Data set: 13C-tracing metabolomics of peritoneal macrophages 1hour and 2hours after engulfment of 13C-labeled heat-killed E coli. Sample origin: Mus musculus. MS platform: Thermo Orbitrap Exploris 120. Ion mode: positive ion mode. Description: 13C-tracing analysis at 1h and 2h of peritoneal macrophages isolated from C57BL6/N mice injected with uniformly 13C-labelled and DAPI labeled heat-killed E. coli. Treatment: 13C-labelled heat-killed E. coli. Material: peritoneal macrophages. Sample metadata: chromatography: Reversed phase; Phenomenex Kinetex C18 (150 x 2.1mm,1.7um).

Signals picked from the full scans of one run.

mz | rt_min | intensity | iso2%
353.294 | 2.18 | 1.2e5 | -
235.133 | 2.18 | 9.0e4 | -
239.149 | 2.18 | 8.5e4 | -
257.115 | 2.18 | 6.7e4 | -
824.654 | 2.18 | 6.5e4 | -
508.385 | 2.18 | 1.0e6 | 5
557.366 | 2.18 | 3.6e5 | -
394.277 | 2.18 | 2.6e5 | -
805.556 | 2.18 | 2.2e5 | -
288.253 | 2.18 | 1.6e5 | -
657.325 | 2.18 | 8.7e4 | -
378.212 | 2.18 | 6.8e4 | -
754.058 | 2.18 | 5.5e4 | -
786.505 | 2.18 | 5.4e4 | -
286.310 | 2.19 | 4.4e5 | -
513.340 | 2.19 | 3.0e5 | -
183.080 | 2.19 | 1.9e5 | -
370.368 | 2.19 | 1.5e5 | -
769.558 | 2.19 | 1.4e5 | -
528.309 | 2.19 | 9.3e4 | -
332.331 | 2.19 | 9.1e5 | -
464.358 | 2.19 | 7.5e5 | -
420.332 | 2.19 | 4.3e5 | -
307.188 | 2.19 | 2.9e5 | -
469.314 | 2.19 | 2.7e5 | -
727.564 | 2.19 | 2.2e5 | -
376.306 | 2.19 | 1.9e5 | -
110.522 | 2.19 | 1.8e5 | -
337.105 | 2.19 | 1.6e5 | -
425.288 | 2.19 | 1.5e5 | -
793.594 | 2.19 | 1.1e5 | -
297.242 | 2.19 | 1.1e5 | -
381.261 | 2.19 | 9.7e4 | -
703.535 | 2.19 | 6.9e4 | -
368.301 | 2.19 | 6.1e4 | -
285.206 | 2.19 | 5.7e4 | -
794.548 | 2.19 | 5.0e4 | -
302.233 | 2.20 | 1.4e5 | -
639.947 | 2.20 | 1.1e5 | -
399.348 | 2.20 | 9.1e4 | -
227.201 | 2.20 | 5.9e4 | -
249.182 | 2.20 | 5.7e4 | -
200.201 | 2.20 | 5.6e4 | -
87.092 | 2.20 | 6.0e5 | -
568.340 | 2.20 | 4.0e5 | -
112.087 | 2.20 | 4.0e5 | -
818.606 | 2.20 | 1.8e5 | -
452.374 | 2.20 | 1.6e5 | -
590.322 | 2.20 | 1.5e5 | -
469.371 | 2.20 | 8.2e4 | -
408.354 | 2.20 | 5.8e4 | -
85.040 | 2.20 | 5.1e4 | -
566.322 | 2.20 | 4.5e5 | -
299.258 | 2.20 | 1.4e5 | -
281.248 | 2.20 | 1.3e5 | -
231.232 | 2.20 | 7.9e4 | -
856.583 | 2.20 | 6.5e4 | -
84.398 | 2.20 | 6.1e4 | -
224.992 | 2.20 | 5.0e4 | -
720.591 | 2.21 | 2.9e5 | -
428.373 | 2.21 | 2.3e5 | -
193.122 | 2.21 | 1.6e5 | -
753.054 | 2.21 | 1.2e5 | -
149.060 | 2.21 | 8.2e4 | -
175.098 | 2.21 | 7.2e4 | -
754.566 | 2.21 | 1.8e5 | -
201.185 | 2.21 | 1.4e5 | -
663.454 | 2.21 | 7.2e4 | -
814.634 | 2.21 | 7.1e4 | -
770.563 | 2.21 | 5.6e4 | -
734.568 | 2.21 | 5.5e4 | -
747.610 | 2.22 | 3.1e5 | -
815.697 | 2.22 | 2.0e5 | -
414.358 | 2.22 | 2.0e5 | -
494.324 | 2.22 | 2.0e5 | -
542.442 | 2.22 | 1.2e5 | -
819.610 | 2.22 | 1.0e5 | -
794.570 | 2.22 | 1.0e5 | -
726.059 | 2.22 | 9.8e4 | -
689.560 | 2.22 | 8.9e4 | -
182.009 | 2.22 | 8.6e4 | -
399.349 | 2.22 | 8.0e4 | -
766.062 | 2.22 | 6.9e4 | -
725.533 | 2.22 | 6.4e4 | -
701.560 | 2.22 | 6.2e4 | -
130.098 | 2.22 | 6.1e4 | -
149.023 | 2.22 | 5.3e4 | -
615.455 | 2.22 | 5.2e5 | -
530.288 | 2.22 | 2.7e5 | -
836.670 | 2.22 | 1.7e5 | -
788.558 | 2.22 | 7.2e4 | -
730.537 | 2.22 | 6.0e4 | -
836.612 | 2.22 | 5.0e4 | -
488.367 | 2.23 | 6.6e5 | -
789.620 | 2.23 | 2.5e5 | -
617.933 | 2.23 | 2.0e5 | -
407.848 | 2.23 | 1.9e5 | -
834.602 | 2.23 | 1.5e5 | -
487.363 | 2.23 | 1.5e5 | -
510.349 | 2.23 | 1.1e5 | -
